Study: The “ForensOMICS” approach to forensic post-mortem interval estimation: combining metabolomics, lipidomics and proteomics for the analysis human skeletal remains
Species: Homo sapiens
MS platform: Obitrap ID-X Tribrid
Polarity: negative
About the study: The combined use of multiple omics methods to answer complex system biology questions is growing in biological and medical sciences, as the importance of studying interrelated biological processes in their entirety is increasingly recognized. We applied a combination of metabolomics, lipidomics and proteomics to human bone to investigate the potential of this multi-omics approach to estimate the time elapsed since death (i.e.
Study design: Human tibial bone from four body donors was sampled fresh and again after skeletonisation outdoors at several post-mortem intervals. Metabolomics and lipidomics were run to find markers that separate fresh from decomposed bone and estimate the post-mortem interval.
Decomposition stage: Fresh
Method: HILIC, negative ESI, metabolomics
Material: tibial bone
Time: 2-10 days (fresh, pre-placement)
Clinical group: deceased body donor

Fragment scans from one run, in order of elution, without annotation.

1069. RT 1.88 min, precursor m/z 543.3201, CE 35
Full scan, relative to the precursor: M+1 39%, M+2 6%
75.078 5
87.974 4
144.045 40
145.048 10
159.031 9
164.120 5
170.060 18
171.064 13
172.039 6
197.079 5
200.933 5
240.138 15
241.142 15
242.149 5
244.218 4
258.149 100
259.152 88
266.154 5
267.158 13
268.165 5
284.164 61
285.168 61
438.300 5
471.812 5
480.295 16
498.267 6
498.306 26
502.283 5

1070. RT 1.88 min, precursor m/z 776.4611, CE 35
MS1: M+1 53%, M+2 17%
144.045 10
159.031 2
164.868 2
170.060 9
214.158 2
240.138 11
241.146 3
258.148 100
273.134 2
314.693 2
322.294 2
332.712 2
359.793 2
382.357 1
570.503 2
665.032 2
666.996 2

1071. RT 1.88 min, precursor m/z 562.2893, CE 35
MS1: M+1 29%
104.099 3
104.996 4
146.024 3
156.032 3
174.042 7
189.030 13
201.029 3
207.997 3
242.154 6
256.133 5
258.148 5
277.182 4
285.123 27
303.133 100
317.723 3
326.185 5
351.319 3
355.212 4

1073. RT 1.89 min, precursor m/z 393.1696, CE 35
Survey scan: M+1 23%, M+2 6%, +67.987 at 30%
183.011 7
257.153 1
325.183 100

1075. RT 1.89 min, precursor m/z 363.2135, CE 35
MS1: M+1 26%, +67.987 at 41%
66.091 11
104.991 9
112.985 78
120.856 13
128.959 15
134.899 12
162.991 10
167.106 14
216.936 13
297.151 100
297.242 31
319.226 46

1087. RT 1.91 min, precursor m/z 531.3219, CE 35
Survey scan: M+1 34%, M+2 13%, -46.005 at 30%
88.075 3
112.985 4
142.966 3
144.045 37
159.032 5
170.060 25
174.955 6
217.745 3
228.175 3
240.138 11
241.173 3
254.154 15
258.148 100
272.164 98
311.167 20
325.183 4
327.177 4
425.274 3
425.801 3

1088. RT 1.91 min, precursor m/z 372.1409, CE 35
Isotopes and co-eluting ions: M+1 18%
62.087 3
68.995 32
112.985 100
268.007 3
281.920 4
326.244 4

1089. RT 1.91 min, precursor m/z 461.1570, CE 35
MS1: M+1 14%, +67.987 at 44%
88.900 1
110.056 1
159.148 1
183.011 3
262.927 2
293.177 2
325.183 100
393.170 10

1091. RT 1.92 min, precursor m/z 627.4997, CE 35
134.131 15
144.872 16
215.852 16
275.945 16
295.226 100
325.183 34
339.197 31
532.562 14

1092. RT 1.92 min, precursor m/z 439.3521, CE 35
131.996 76
199.009 70
258.149 73
325.184 100
344.979 75

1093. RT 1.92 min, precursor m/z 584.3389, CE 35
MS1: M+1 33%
130.022 1
183.011 2
242.154 1
258.148 1
316.062 1
325.183 100
468.084 1
563.671 1
582.002 1

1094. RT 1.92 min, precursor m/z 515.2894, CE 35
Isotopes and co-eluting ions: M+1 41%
106.065 6
112.985 10
118.997 5
121.004 6
121.072 6
132.831 5
141.083 7
144.045 33
151.199 7
159.032 12
170.060 23
240.138 16
254.154 7
256.133 43
258.149 100
272.164 68
295.226 17
298.787 7
311.167 30
363.211 9

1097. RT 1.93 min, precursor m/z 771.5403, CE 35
94.892 7
96.915 6
107.915 10
107.920 9
154.029 10
245.099 12
269.020 14
292.783 13
325.182 100
397.753 15
433.811 14
491.199 13
503.196 17
508.340 12
708.209 13
717.430 14

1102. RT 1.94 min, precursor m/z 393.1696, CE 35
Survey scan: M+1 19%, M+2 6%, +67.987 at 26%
183.011 6
184.019 1
325.182 100

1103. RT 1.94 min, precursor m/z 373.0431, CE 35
68.995 17
73.103 11
79.957 17
82.938 10
91.909 12
105.002 15
109.858 10
112.985 48
113.912 12
115.085 10
118.079 11
232.156 11
305.214 100
350.292 12
357.012 12

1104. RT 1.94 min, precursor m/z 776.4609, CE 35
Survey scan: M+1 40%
134.128 1
144.044 11
147.158 1
159.031 3
162.160 1
170.060 9
240.137 9
241.146 2
244.927 2
258.148 100
265.865 2
325.182 2
435.165 2
516.263 2
636.901 2
711.517 2
712.676 2

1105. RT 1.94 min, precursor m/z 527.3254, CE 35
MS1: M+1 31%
130.879 2
139.869 2
144.045 15
158.060 3
159.032 5
170.060 4
172.039 3
182.906 2
196.076 3
204.934 1
242.153 5
258.148 15
266.154 10
267.161 9
281.708 1
284.164 100
302.232 1
306.169 2
333.143 2
391.233 3
481.203 2
481.264 11

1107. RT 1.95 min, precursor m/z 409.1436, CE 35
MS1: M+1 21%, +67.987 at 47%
104.990 2
125.974 2
133.060 2
162.821 2
183.011 6
184.019 3
223.161 2
236.104 2
325.183 100
341.193 3
387.007 2

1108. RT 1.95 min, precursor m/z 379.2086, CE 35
108.133 8
110.921 9
158.978 15
174.955 34
187.775 10
213.899 9
223.931 10
263.727 9
275.723 9
277.216 12
295.226 60
311.167 100
315.193 20

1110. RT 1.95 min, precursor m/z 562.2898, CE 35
146.024 2
174.043 2
189.030 8
242.154 100
256.133 3
266.152 3
279.179 2
285.123 17
286.130 3
293.177 4
301.216 5
303.133 65
305.214 4
319.226 24
321.277 2
326.187 3
373.785 2
400.384 2

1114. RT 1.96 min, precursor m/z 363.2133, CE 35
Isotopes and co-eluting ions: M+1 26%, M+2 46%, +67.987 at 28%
112.985 37
169.150 15
273.183 15
297.242 41
301.216 25
319.226 100
337.256 13
355.438 13

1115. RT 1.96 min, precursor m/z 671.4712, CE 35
161.132 8
262.791 10
279.342 8
304.273 8
325.182 14
339.198 100
435.689 8
658.661 9

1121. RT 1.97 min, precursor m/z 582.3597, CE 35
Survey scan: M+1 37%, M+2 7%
183.011 2
284.164 1
286.180 1
297.242 7
325.182 2
339.198 100
522.318 7

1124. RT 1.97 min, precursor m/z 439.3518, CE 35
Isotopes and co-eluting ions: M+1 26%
65.969 98
133.843 97
356.726 100
411.144 96

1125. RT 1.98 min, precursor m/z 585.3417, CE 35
87.007 25
112.985 94
132.175 28
137.956 26
298.180 32
306.854 32
325.183 100
326.186 90
339.198 35
342.198 31
420.725 31
467.702 27

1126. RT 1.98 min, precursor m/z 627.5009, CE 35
111.960 6
112.985 8
141.064 7
277.216 7
295.226 31
339.198 100
340.201 17
356.391 8
397.840 8
407.186 14
486.805 8
511.910 7
517.269 8

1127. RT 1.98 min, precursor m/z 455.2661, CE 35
96.070 17
178.863 17
197.105 17
312.009 16
319.226 17
391.232 100
409.243 66
427.287 14
432.204 17
455.267 91

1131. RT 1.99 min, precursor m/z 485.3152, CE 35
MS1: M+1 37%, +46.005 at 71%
112.985 7
157.052 1
180.972 1
242.154 100
248.959 1

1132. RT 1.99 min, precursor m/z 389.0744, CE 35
71.956 22
149.009 84
165.040 60
171.958 32
223.027 79
297.045 71
305.214 100
371.065 47

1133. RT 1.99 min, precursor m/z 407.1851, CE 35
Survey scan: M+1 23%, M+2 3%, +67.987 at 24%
102.956 1
183.011 7
186.928 4
254.915 1
339.198 100

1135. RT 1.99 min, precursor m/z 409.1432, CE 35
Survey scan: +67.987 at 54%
117.929 9
280.196 7
325.182 100
341.195 26

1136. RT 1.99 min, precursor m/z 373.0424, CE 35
79.957 17
104.888 8
112.985 17
235.729 8
251.140 7
281.785 7
305.214 100
357.014 10

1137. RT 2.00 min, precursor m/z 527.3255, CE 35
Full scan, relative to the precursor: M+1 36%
102.956 4
112.985 3
144.045 29
159.031 11
170.060 10
202.196 3
222.151 3
240.138 8
258.148 52
259.152 3
266.154 12
267.161 12
268.169 5
282.729 3
284.164 100
286.180 10
318.938 3
339.198 8
391.232 7
481.201 4

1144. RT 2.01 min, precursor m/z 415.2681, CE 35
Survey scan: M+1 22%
77.935 57
105.037 64
318.915 63
320.916 76
369.285 100

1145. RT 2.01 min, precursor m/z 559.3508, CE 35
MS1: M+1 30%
112.985 28
144.045 21
159.032 8
161.981 4
170.060 17
185.222 4
186.928 5
205.794 4
254.153 8
268.169 7
269.850 4
272.164 80
286.180 100
339.198 77
402.028 4
407.185 11
418.175 4

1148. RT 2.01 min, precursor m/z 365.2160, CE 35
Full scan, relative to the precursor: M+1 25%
62.025 19
112.985 46
156.805 20
173.105 21
185.172 22
194.131 22
240.774 23
253.271 24
280.307 21
297.241 93
301.215 27
319.226 100

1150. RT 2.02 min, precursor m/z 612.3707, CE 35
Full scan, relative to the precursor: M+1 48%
86.982 31
88.099 32
196.803 44
242.154 62
325.182 78
325.824 32
339.198 100
340.201 73
362.353 33
438.445 33
579.837 32
589.990 31

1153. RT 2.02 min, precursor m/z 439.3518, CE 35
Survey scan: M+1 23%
86.110 89
166.191 100
244.193 87
379.880 92

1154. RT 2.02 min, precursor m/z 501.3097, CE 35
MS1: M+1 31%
74.886 6
91.054 8
107.945 7
112.985 19
144.044 15
151.176 6
164.084 6
170.060 26
240.138 17
258.148 100
330.387 7
408.834 6
464.671 6

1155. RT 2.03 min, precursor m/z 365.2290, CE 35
77.093 13
112.985 25
115.039 18
123.837 15
257.225 22
286.266 15
297.242 100
300.012 16
301.216 18
319.226 48
327.113 18
352.276 21

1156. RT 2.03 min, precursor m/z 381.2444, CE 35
69.981 16
96.959 100
105.037 16
112.985 23
151.995 18
210.835 18
297.242 38
367.166 18

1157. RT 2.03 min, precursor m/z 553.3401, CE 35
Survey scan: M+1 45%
86.990 2
94.888 2
100.933 8
112.985 15
115.920 5
144.045 17
157.053 2
158.975 11
159.032 6
170.060 17
186.909 3
242.190 3
248.899 2
248.959 7
266.154 13
268.169 16
269.836 2
284.164 6
286.180 100
289.833 2
292.292 2
337.416 2
434.982 2
474.246 2
499.659 3

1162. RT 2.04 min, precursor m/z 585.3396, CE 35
78.904 7
104.108 6
144.045 30
165.026 7
170.060 17
269.176 10
280.168 12
286.180 100
298.179 61
299.025 10
430.473 7
521.961 7
546.540 8
585.338 13

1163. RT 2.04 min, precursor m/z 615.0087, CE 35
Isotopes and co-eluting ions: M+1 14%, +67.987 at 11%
104.999 100
120.100 2
174.955 5
286.229 3
290.356 3
310.930 3
329.948 2
329.974 3
369.729 2
376.951 2
380.243 2
387.063 3
403.958 3

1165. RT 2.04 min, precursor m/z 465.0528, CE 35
90.101 53
105.071 60
105.074 54
114.878 62
161.074 54
164.090 51
180.154 56
223.028 65
239.101 54
268.154 51
339.199 85
343.172 59
358.991 100
411.138 62

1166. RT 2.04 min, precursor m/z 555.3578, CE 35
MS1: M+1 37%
97.124 2
112.985 3
144.044 18
159.031 6
170.060 15
186.939 2
242.189 2
248.958 2
268.169 16
269.176 2
284.163 2
286.180 100
287.183 6
288.186 2
350.652 2
545.909 2

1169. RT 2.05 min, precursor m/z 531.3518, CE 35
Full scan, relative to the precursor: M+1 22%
82.029 8
103.039 12
162.886 9
169.122 100
174.955 38
197.154 29
242.942 13
258.148 13
287.183 11
333.190 26
361.223 10
407.285 11

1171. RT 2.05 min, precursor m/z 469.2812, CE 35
81.025 6
96.959 7
112.985 85
113.989 7
113.994 8
180.972 14
248.960 25
268.801 7
272.289 6
309.819 7
315.061 8
333.071 19
423.120 12
463.860 7
469.282 100

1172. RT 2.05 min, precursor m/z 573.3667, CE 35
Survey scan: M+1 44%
144.045 18
157.053 1
159.032 5
170.060 15
226.123 1
242.190 1
268.169 14
269.177 2
286.180 100
301.167 1

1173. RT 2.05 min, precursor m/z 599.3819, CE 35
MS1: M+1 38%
94.028 4
100.122 4
105.070 4
110.051 4
142.047 3
144.045 18
152.169 3
159.031 5
170.060 41
174.955 11
215.147 4
268.169 8
286.180 67
294.185 14
312.195 100
340.030 4
427.003 4

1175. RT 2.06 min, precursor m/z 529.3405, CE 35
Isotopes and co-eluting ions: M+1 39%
80.997 6
93.906 6
101.989 6
107.862 6
144.045 25
170.060 15
171.064 6
189.957 6
195.793 6
207.002 6
231.797 6
258.148 36
267.267 10
268.169 12
281.283 8
286.180 100
346.122 7
369.299 43
525.800 8
